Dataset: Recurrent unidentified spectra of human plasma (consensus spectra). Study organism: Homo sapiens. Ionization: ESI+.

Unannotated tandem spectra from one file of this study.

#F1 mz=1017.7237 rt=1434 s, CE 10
104.107 5, 506.361 1, 507.364 2, 508.375 29, 509.379 4
510.355 13, 511.359 3, 611.475 4, 613.454 3, 1017.723 100

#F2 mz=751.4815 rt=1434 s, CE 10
133.086 1, 184.073 3, 185.077 1, 361.274 5, 362.277 1
390.277 5, 391.280 1, 392.292 1, 611.540 1, 751.481 100

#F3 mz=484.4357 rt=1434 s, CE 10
359.207 1, 484.436 100

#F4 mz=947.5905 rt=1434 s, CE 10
946.648 1, 947.590 100

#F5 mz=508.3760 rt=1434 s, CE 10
104.107 4, 508.376 100

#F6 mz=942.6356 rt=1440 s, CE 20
57.065 4, 71.081 15, 85.097 10, 87.040 42, 89.055 85
117.087 5, 131.066 24, 133.082 100, 147.077 4, 165.087 6
175.093 20, 177.108 45, 184.070 5, 191.103 5, 193.118 4
209.113 4, 211.129 4, 219.119 8, 221.135 10, 235.129 4
247.202 12, 255.156 4, 265.161 4, 273.218 6, 291.228 37
309.188 4, 317.244 5, 335.255 10

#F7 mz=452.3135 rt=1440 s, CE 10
184.073 1, 283.175 1, 298.310 1, 409.271 1, 434.302 3
435.307 1, 452.313 100

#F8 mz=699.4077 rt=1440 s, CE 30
86.094 1, 184.072 6, 233.068 1, 251.079 1, 264.267 1
277.094 1, 699.407 100

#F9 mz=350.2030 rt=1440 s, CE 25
71.085 1, 86.060 1, 89.059 1, 171.120 1, 328.190 1
350.203 100

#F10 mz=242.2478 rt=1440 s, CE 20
57.070 5, 60.044 100, 71.085 4, 159.969 9, 177.980 11
200.996 5, 242.248 38

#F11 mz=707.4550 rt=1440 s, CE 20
71.086 1, 87.044 1, 89.060 4, 104.107 1, 131.070 1
133.086 4, 177.112 1, 184.073 16, 185.077 1, 186.078 1
227.201 1, 228.204 1, 277.216 1, 291.232 1, 292.235 1
707.455 100

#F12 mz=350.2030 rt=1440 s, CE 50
56.964 14, 57.069 62, 71.085 68, 72.056 10, 85.101 23
86.059 16, 91.054 14, 119.001 17, 121.064 12, 135.080 11
139.051 22, 145.017 13, 145.051 12, 152.059 22, 160.056 10
161.064 25, 163.027 66, 174.072 17, 181.038 15, 183.077 12
189.043 42, 196.085 11, 207.054 97, 230.070 11, 233.069 100
251.080 57, 277.096 54, 321.122 19

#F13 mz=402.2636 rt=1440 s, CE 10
89.059 1, 133.086 1, 209.117 1, 356.258 2, 402.264 100

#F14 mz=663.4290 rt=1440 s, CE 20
71.086 1, 87.044 1, 89.060 6, 104.107 1, 133.086 7
134.089 1, 146.982 3, 165.091 1, 177.112 2, 184.073 24
185.077 2, 227.201 1, 228.204 1, 247.206 1, 277.216 1
291.232 2, 292.235 2, 540.475 23, 663.429 100

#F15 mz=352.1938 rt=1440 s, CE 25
72.081 4, 81.070 1, 90.091 1, 95.086 1, 109.101 1
184.073 5, 260.110 8, 261.114 1, 262.253 1, 306.152 22
307.155 3, 307.263 2, 352.194 100

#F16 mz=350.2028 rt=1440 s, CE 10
349.183 4, 349.236 2, 349.273 1, 350.203 100

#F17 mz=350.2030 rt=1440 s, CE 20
86.059 1, 350.203 100

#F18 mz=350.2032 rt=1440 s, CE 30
57.069 1, 71.084 2, 85.100 1, 86.059 1, 89.059 1
171.119 1, 240.111 1, 328.190 2, 328.692 1, 350.203 100

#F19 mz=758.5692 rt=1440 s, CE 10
184.072 22, 758.569 100

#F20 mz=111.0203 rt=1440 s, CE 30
55.054 3, 56.965 17, 57.935 5, 60.044 5, 65.039 5
72.937 11, 77.013 6, 77.999 13, 82.065 7, 87.004 100
88.004 67, 90.948 13, 96.009 4, 97.010 30, 102.956 4
108.958 14, 111.020 3

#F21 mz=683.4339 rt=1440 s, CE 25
86.097 8, 104.107 4, 146.982 4, 184.073 100, 262.253 4
343.194 20, 361.205 21, 499.340 5, 500.343 4, 683.434 59

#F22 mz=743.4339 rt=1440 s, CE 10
184.072 2, 743.433 100

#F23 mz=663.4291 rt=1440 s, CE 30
57.070 1, 71.086 2, 86.096 3, 87.044 2, 89.060 8
104.107 2, 121.064 2, 133.086 5, 146.982 16, 184.073 44
185.077 3, 277.216 1, 500.484 2, 540.475 28, 663.429 100

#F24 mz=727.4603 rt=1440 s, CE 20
184.073 62, 185.077 2, 337.274 15, 338.277 2, 390.276 2
727.460 100

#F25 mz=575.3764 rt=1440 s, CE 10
89.060 2, 133.086 2, 177.112 1, 184.073 1, 292.235 1
448.262 1, 575.377 100

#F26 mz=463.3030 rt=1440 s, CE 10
446.303 1, 463.303 100

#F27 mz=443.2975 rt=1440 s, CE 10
71.084 1, 89.059 2, 133.085 4, 134.088 1, 142.938 1
165.090 1, 177.111 1, 178.228 2, 315.180 9, 316.183 14
317.186 3, 337.167 1, 337.205 1, 338.169 1, 339.163 1
422.299 1, 425.304 1, 427.305 6, 443.297 100

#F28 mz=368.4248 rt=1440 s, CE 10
351.302 1, 368.425 100

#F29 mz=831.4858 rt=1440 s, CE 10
184.072 2, 831.486 100

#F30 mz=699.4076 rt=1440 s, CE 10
184.072 2, 699.407 100

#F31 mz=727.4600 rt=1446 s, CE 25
184.072 3, 727.460 100

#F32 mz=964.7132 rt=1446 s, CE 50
57.030 10, 59.046 100, 86.093 3, 87.041 6

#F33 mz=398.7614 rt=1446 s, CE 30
86.096 25, 125.000 4, 163.015 5, 184.073 28, 264.269 7
313.205 6, 319.194 100, 320.198 17, 337.205 51, 338.208 9
360.221 13

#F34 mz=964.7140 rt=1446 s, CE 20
57.029 9, 59.045 92, 87.040 4, 99.076 9, 101.092 7
115.071 21, 117.087 100, 157.118 8, 159.134 4, 175.129 48
233.171 18, 291.213 5

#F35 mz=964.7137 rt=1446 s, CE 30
57.029 12, 59.045 100, 87.040 6, 99.076 7, 115.072 10
117.087 29, 175.129 5, 184.070 4

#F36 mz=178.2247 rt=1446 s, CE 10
89.059 5, 111.968 4, 114.971 24, 119.085 3, 129.979 3
137.964 4, 137.987 100, 152.995 4, 155.975 62, 169.977 7

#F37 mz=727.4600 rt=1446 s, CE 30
86.095 1, 146.980 1, 184.072 5, 544.506 1, 727.460 100

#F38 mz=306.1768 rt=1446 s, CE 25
57.070 1, 71.085 2, 85.101 1, 306.177 100

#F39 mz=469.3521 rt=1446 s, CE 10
189.112 1, 245.226 1, 263.237 1, 283.175 5, 284.179 1
451.363 2, 452.366 1, 469.352 100

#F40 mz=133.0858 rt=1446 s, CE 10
79.997 6, 86.096 32, 88.004 3, 88.023 9, 89.002 22
89.060 15, 91.054 73, 92.058 7, 98.007 12, 100.014 36
100.029 5, 101.011 14, 105.070 7, 111.020 10, 112.018 100
113.017 9, 117.960 3, 121.023 3

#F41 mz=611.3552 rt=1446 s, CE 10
611.355 100, 611.539 2

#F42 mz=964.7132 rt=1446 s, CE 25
57.029 12, 59.045 100, 87.040 5, 99.076 9, 101.092 5
115.071 15, 117.087 58, 157.118 5, 175.129 16, 233.171 4

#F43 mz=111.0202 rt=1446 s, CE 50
55.054 5, 55.935 15, 56.965 28, 57.935 100, 65.039 18
67.042 11, 72.937 52, 74.938 9, 80.050 4, 82.053 3
82.065 4, 90.948 47, 92.948 9, 99.948 8, 101.949 3
102.956 9, 108.958 35

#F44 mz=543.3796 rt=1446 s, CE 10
227.201 8, 228.204 1, 534.866 1, 543.380 100

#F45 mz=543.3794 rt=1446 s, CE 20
59.049 5, 89.060 4, 103.076 11, 104.107 3, 133.086 5
147.102 6, 184.073 6, 227.201 100, 228.204 13, 543.376 9

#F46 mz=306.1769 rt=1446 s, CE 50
56.964 17, 57.069 47, 71.085 51, 72.056 13, 81.069 10
85.101 15, 91.053 13, 93.069 13, 107.085 10, 118.046 10
119.001 19, 121.064 11, 135.080 10, 138.043 10, 139.051 23
145.017 15, 152.059 15, 161.064 20, 163.027 84, 174.072 16
181.038 19, 186.043 9, 189.043 45, 207.054 100, 230.070 13
233.069 91, 251.080 50, 277.096 46

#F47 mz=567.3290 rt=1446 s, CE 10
566.338 1, 566.380 1, 567.329 100

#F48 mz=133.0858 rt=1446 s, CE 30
51.940 3, 56.965 5, 59.930 3, 65.039 4, 69.070 4
77.013 4, 79.054 3, 86.096 19, 88.004 17, 89.002 100
90.001 11, 91.054 68, 92.058 7, 97.009 9, 98.007 48
99.006 5, 105.070 17, 112.018 6, 115.964 12, 116.972 4
117.960 54, 118.967 17, 119.957 5, 131.049 4

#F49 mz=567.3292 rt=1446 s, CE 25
184.073 3, 567.329 100

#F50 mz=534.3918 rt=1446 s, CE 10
104.107 5, 133.086 1, 534.392 100

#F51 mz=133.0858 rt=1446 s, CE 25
77.013 5, 86.096 13, 88.004 16, 89.002 100, 90.001 10
91.054 37, 92.058 4, 97.009 7, 98.007 48, 99.006 5
100.014 3, 105.070 12, 112.018 7, 115.964 3, 117.960 17
118.967 6
